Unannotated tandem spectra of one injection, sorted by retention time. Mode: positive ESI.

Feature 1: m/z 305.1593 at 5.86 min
strong (>30%): 305.1583
medium (5-30%): 282.8957 298.9109 280.8997 303.1418 272.9140 239.8914 80.9413 149.0475 286.0491 120.9576 216.8966 281.0900 281.8935 244.1497 252.9011 263.8599 284.8975

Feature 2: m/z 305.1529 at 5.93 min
strong (>30%): 305.1540
medium (5-30%): 282.8971 280.8921 253.9013 283.9019 234.8973 298.9076 235.8735 265.8725 237.8919 74.9962 218.9281 281.8949 301.9083 219.8809 240.8935 285.8172
weak (<5%): 226.1710

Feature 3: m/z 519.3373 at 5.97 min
strong (>30%): 459.3064 347.1771 403.2428
medium (5-30%): 460.3136 404.2411 291.1120 235.0579 190.8970 481.2868 292.1176 461.3114 191.1053 517.3889
weak (<5%): 168.9164 298.3467 277.1349 414.9830 482.2164

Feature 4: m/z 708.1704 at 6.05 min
strong (>30%): 708.1675
medium (5-30%): 373.1021 358.0687 431.0900 374.0862 448.1218 447.1236 357.0637 223.0572 433.0914 301.0574 371.1004 375.0977 446.1261 287.0106 363.0243 359.0692 224.0603

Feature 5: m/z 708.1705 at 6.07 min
strong (>30%): 708.1710
medium (5-30%): 357.0732 373.1010 224.0616 301.0650 447.1174 356.0699 225.0577 355.0638 374.0968 372.0921 361.0338 223.0636 300.0686 432.0896 371.1006 429.0802 360.0283

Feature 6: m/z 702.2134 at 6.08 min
strong (>30%): 371.1001 445.1220 355.0688 429.0876 372.1039
medium (5-30%): 223.0626 359.0280 356.0722 297.0804 446.1187 299.0635 224.0633 447.1158 373.1043 167.0519 503.1100 430.0725 285.0114

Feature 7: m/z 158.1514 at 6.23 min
strong (>30%): 158.1509
medium (5-30%): 115.9624 114.9752 135.9698 97.0589 145.0611 133.9779 117.9555

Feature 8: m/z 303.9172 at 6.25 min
strong (>30%): 280.9016 281.9016 234.8935 282.8966 298.9036 262.8924 190.9860 201.8837 278.9065
medium (5-30%): 134.9804 192.9539 270.8854 195.8858 264.8898 220.8824 176.9816 266.9037 178.0500

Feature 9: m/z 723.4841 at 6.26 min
strong (>30%): 663.4565 551.3246 607.3928 664.4637 685.4352
medium (5-30%): 552.3314 496.2766 440.2099 383.1409 608.3951 553.3303 327.0504 665.4594 384.4220 555.2129 721.0802 438.8236 294.9608

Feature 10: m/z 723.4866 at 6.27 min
strong (>30%): 663.4574 664.4537 607.3858 685.4296
medium (5-30%): 551.3327 608.3892 495.2591 439.2068 552.3326 496.2665 665.4697 686.4311 650.8511
weak (<5%): 685.4850 327.0841 497.2775 221.1370 334.8999

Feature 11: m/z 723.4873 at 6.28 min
strong (>30%): 663.4533 607.3914 664.4561 551.3321
medium (5-30%): 495.2656 685.4384 608.3983 686.4338 552.3321 665.4535 665.4855 609.3990 439.1943 383.1407
weak (<5%): 664.5343 496.2620 687.4297 553.3320

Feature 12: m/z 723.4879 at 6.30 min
strong (>30%): 663.4561 664.4559 551.3289 607.3915
medium (5-30%): 685.4335 608.3950 495.2652 552.3342 439.2068 496.2689 686.4387 665.4570
weak (<5%): 609.4189 327.0791 384.1424 666.4622 497.2780 383.1461

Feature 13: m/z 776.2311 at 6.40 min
strong (>30%): 371.1017 355.0708 372.1020 356.0767 299.0627 445.1203 446.1203
medium (5-30%): 223.0681 359.0279 297.0826 503.1159 447.1238 373.0955 429.0876 285.0061 225.0446 301.0583 504.1011

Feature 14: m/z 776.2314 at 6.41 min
strong (>30%): 371.1007 355.0706 445.1212 372.1050
medium (5-30%): 223.0650 429.0889 299.0628 446.1195 356.0699 297.0817 373.0970 503.1093 504.1033 447.1202 359.0280 225.0436 281.0504 430.0869

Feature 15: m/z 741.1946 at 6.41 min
strong (>30%): 299.0611 429.0919 359.0266 503.1124 355.0652
medium (5-30%): 504.1092 239.0926 415.0370 225.0437 341.0185 300.0630 281.0525 416.0396 167.0533 226.0357 358.0658 357.0703 149.0446

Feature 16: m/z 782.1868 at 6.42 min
strong (>30%): 372.0995 373.0991 357.0665 371.1012 782.1923 355.0728 447.1198 301.0628 431.0898 299.0638 374.0981 356.0753 285.0052
medium (5-30%): 358.0669 375.0979 225.0417 446.1167 300.0614

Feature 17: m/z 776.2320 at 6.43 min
strong (>30%): 371.1017 355.0685 445.1205 372.1039
medium (5-30%): 429.0889 299.0635 356.0720 223.0644 446.1210 373.0974 297.0797 430.0937 359.0287 357.0705 431.0902 447.1191 503.1110 776.2294

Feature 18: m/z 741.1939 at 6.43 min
strong (>30%): 299.0630 503.1108 429.0921
medium (5-30%): 355.0730 281.0490 300.0617 239.0901 505.1089 504.1080 167.0553 416.0405 301.0646 359.0296 430.0891 341.0138 295.1041 225.0416 415.0357

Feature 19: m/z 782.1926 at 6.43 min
strong (>30%): 357.0690 782.1853 223.0635 373.1007 371.1010 372.0950 431.0909 374.1058 355.0701 356.0688 429.0873 298.0843 225.0636 446.1211 432.0791 448.1177 300.0629 299.0695

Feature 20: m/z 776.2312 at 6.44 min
strong (>30%): 371.1000 355.0716 445.1208 299.0614
medium (5-30%): 223.0628 373.0998 429.0924 430.0899 776.2365 372.1004 298.0848 446.1193 504.1105 297.0864 503.1078 357.0706 356.0720 359.0422

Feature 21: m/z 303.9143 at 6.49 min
strong (>30%): 262.8887 280.9056 282.8925 191.8833 281.9025 254.9036
medium (5-30%): 234.9016 252.8897 245.8778 264.8690 299.9051 243.9039 229.8974 243.1599 244.8892 302.1616 219.8781 250.9130

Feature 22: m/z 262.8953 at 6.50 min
strong (>30%): 261.1301
weak (<5%): 234.8934

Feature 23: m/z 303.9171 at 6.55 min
strong (>30%): 280.8974 236.9107 300.9050 262.8869 234.9004 298.9095
medium (5-30%): 254.9005 264.8842 133.9698 270.9109 281.9072 225.1567 151.9679 226.8803 252.8987 238.8831 250.8890 255.8946

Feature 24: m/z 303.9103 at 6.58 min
strong (>30%): 280.9033 234.8948 252.9052 262.8866 254.9010 264.8805 263.8906 193.8799 236.9017
medium (5-30%): 238.9229 242.2304 244.8785 244.9755 210.1443 281.9070 174.0872 216.8633 250.8992

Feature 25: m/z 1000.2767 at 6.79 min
strong (>30%): 355.0715 371.1005 445.1230 373.0960 430.0885 223.0627 429.0877
medium (5-30%): 299.0634 357.0761 359.0250 998.2883 372.0994 446.1255 356.0724 281.0523 431.0901 375.1025 963.2251

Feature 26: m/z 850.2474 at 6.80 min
strong (>30%): 371.1021 355.0688 445.1225 372.1035 356.0682 299.0613 429.0887
medium (5-30%): 297.0793 373.1010 446.1272 223.0646 850.2511 225.0403 281.0506 357.0691 430.0882 285.0122 817.2029

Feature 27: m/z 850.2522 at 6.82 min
strong (>30%): 371.1009 355.0711 445.1191 372.1026
medium (5-30%): 429.0885 299.0619 373.1005 356.0666 223.0630 446.1217 359.0278 850.2505 430.0906 447.1212 285.0097 297.0835 503.1111 281.0536

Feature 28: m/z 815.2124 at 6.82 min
strong (>30%): 355.0707 239.0950 299.0597 221.0834 429.0930
medium (5-30%): 356.0711 300.0589 149.0383 286.0078 415.0382 432.0909 433.0791 503.1048 416.0510 281.0547 376.0777 418.9905 225.0486

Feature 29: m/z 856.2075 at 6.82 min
strong (>30%): 373.1017 355.0696 357.0693 447.1195 356.0728 299.0598 372.1028 431.0863 448.1176 856.2087 445.1217 374.0964
medium (5-30%): 360.0314 371.0966 225.0401 429.0855 301.0607 283.0451

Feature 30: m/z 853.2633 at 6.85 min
strong (>30%): 371.1017 355.0685 373.0951 359.0268 372.1050 445.1159 429.0884 446.1196 223.0633
medium (5-30%): 357.0678 341.0184 356.0637 430.1074 297.0816 361.0185 225.0426 301.0646 374.1015

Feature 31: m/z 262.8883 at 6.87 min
strong (>30%): 261.1313
medium (5-30%): 252.9027
weak (<5%): 234.8917 148.9615 135.9567

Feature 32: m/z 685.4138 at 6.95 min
strong (>30%): 625.3807 626.3860 569.3123
medium (5-30%): 647.3665 513.2611 627.3939 665.0523 457.1918 514.2575 345.0649 325.0930 571.4532 367.1790 131.0637 411.3335 606.1908
weak (<5%): 327.1023 529.3517

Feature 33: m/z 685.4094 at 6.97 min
strong (>30%): 625.3781 569.3154 513.2557
medium (5-30%): 626.3689 514.2596 337.1096 591.6622 627.3796 166.1251 682.0325 570.3253 571.3259 369.2414 384.3246 346.9709 570.2723 625.2444 199.9658

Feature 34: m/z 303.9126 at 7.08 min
strong (>30%): 280.8978 252.9047 298.9097 281.9026 282.8920 209.8957 234.8909
medium (5-30%): 264.8904 149.0675 262.8923 74.9542 254.8983 207.8869 237.8939 251.8873 113.0571 236.8853 263.8911

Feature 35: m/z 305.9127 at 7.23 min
strong (>30%): 280.8996 282.8913 252.9087 262.8950 298.9143 234.8951 281.9023 244.8830
medium (5-30%): 300.9087 204.8813 236.8949 193.9060 250.8936 253.9005 237.8946 260.8859 264.8851 284.0096

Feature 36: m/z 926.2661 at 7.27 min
strong (>30%): 371.1003 445.1226 355.0708 356.0701 429.0889 372.1035 223.0634 299.0654
medium (5-30%): 447.1160 446.1241 924.2688 359.0310 297.0767 373.1032 285.0079 225.0395 430.0868 300.0702

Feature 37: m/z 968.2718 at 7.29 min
strong (>30%): 355.0709 371.0985 429.0881 299.0657 445.1144
medium (5-30%): 430.0883 372.1010 359.0228 431.0912 360.0327 356.0716 373.1037 223.0610 300.0599 239.0968 297.0815 889.2333 447.1308

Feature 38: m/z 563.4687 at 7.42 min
strong (>30%): 310.3097 282.2778
medium (5-30%): 209.1149 327.3338 237.1147 311.3178 283.2799 563.4721 507.4066 299.3104 293.1681 281.2949 191.1040
weak (<5%): 153.0516 181.0562 309.3435 416.8128 294.1758

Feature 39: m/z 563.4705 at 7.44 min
strong (>30%): 310.3120 282.2781
medium (5-30%): 327.3380 237.1123 311.3162 299.3074 209.1124 281.2977 309.3281 330.8452 507.4286 283.2824 210.1155 507.4057 508.4065 563.4692 291.9113 331.8510

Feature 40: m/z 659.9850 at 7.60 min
strong (>30%): 659.9877
medium (5-30%): 429.7132 582.5337 535.9265 132.9723 541.7429 264.8812 490.9434 556.4737 519.7872 541.3137 496.7824 549.7238 563.7556 186.0616 455.3117 538.7758 590.1375

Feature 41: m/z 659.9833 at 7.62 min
strong (>30%): 659.9862
medium (5-30%): 531.3890 570.2650 571.7440 545.7822 127.8755 468.6997 192.9966 567.4147 462.7188 494.7657 354.7209 561.2928 572.8073 449.7763 464.8209 570.9213 597.6313

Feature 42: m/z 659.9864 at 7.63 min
strong (>30%): 659.9861
medium (5-30%): 396.8077 518.4713 414.8210 577.6938 613.8800 502.3709 578.7159 527.7152 610.7925 469.7891 500.6847 549.7003 543.3447 428.7451 515.1206 596.5948 597.3118

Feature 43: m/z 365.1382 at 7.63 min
strong (>30%): 365.1358
medium (5-30%): 264.9604 248.8904 347.2669 84.0418 335.9139 220.8432 240.9039 174.9903 277.3380 116.9690 207.8982 294.9142 363.1703 155.1678 229.1509 322.9135 190.8733

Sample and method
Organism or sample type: Homo sapiens
MS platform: maXis
Clinical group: healthy
Material: urine
Project: DrugMetabolism
